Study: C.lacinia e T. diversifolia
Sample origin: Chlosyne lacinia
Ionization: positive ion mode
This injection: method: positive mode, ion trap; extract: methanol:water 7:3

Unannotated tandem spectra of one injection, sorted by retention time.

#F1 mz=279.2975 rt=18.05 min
219.1136 100
149.1006 56
205.1329 34
201.1255 7
191.2177 7
177.1171 5

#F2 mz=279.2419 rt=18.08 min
219.1231 100
149.1109 97
205.1257 24
201.2247 12
261.0232 5
204.8389 5

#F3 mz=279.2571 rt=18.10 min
219.1169 100
149.1336 58
205.1107 56
201.0705 41
191.1368 9

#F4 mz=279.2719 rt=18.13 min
219.1280 100
149.0874 65
205.1120 37
201.1011 27

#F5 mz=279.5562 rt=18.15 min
219.1415 100
149.1241 67
205.0825 37
201.0902 12
223.2361 9
204.1852 5

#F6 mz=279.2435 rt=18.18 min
219.1343 100
149.1213 64
205.1522 26
201.1589 17
223.1175 7
263.1168 6

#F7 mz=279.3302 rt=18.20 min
219.1456 100
149.1231 82
205.1676 38
201.1458 16
261.2091 4

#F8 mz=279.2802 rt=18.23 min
219.1455 100
149.1185 70
205.1519 55
201.1662 21
269.8357 7
165.2154 4

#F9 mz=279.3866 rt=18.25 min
219.0786 100
149.0873 58
205.1375 26
201.0358 17
186.0547 10
261.1483 6
173.0858 5
201.2423 5

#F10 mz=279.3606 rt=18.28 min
219.1585 100
149.1058 36
205.1779 27
201.1116 11

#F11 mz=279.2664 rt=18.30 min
219.1237 100
149.1245 43
205.1449 25
201.1693 16

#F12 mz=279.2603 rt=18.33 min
219.1020 100
149.1233 52
205.0647 36
201.0980 10

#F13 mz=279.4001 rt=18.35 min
219.0929 100
149.1164 58
201.1428 27
205.1457 22

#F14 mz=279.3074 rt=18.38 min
219.1134 100
149.0906 51
205.0385 27
201.1533 14
242.0858 6
255.9921 6
220.0543 6
261.0548 5

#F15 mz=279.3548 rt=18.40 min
219.1226 100
149.1004 71
205.1545 19
201.1303 17
167.1168 5
220.2160 5
223.0857 4

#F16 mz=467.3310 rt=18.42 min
350.1636 100
336.1648 52
421.2584 32
449.2821 12
337.1061 7
351.2481 5

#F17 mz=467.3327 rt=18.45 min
350.2121 100
336.1623 48
421.2608 33
322.1925 7
351.1944 4
337.1601 4

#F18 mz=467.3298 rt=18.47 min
350.1875 100
336.1576 64
421.2680 32
351.2680 11
308.1436 7
449.3167 6

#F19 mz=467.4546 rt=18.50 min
350.1798 100
336.1821 47
421.2371 38
351.1514 13
337.1981 12
449.2630 12
308.1276 5
354.1364 4
450.3361 4

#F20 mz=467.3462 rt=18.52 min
350.2027 100
336.1825 93
421.2696 40
337.1636 11
308.1700 9
351.2084 7
368.1762 5

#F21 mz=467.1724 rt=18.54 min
350.2086 100
336.1449 67
421.2333 34
420.2735 29
322.1909 8
449.2321 5
308.1651 5

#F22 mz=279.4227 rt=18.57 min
219.1481 100
149.1264 26
205.1022 21
201.1684 20

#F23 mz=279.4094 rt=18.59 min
219.1353 100
205.0894 70
149.1314 70
201.1186 31
234.0547 10
243.2420 9
150.1166 8
222.9764 7
199.1791 6

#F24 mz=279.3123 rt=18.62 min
219.1331 100
149.1273 82
205.1363 39
201.1375 14

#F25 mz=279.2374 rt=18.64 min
219.1337 100
149.1025 50
201.0880 17
205.1458 16

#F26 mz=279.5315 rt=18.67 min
219.1381 100
149.1216 59
205.1233 33
201.1411 15
242.1482 6

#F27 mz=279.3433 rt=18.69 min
149.1126 100
219.1478 99
205.0759 37
201.1481 16
215.1793 10
261.2482 9
200.8718 8

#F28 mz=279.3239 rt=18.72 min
219.1260 100
149.1214 53
205.1823 21
201.1370 16
238.0542 4

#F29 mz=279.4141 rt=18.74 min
219.0923 100
149.1039 58
201.1103 25
205.1182 21

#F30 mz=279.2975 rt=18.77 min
219.1251 100
149.0907 69
205.1983 38
201.0770 15
210.8982 5
237.1173 5
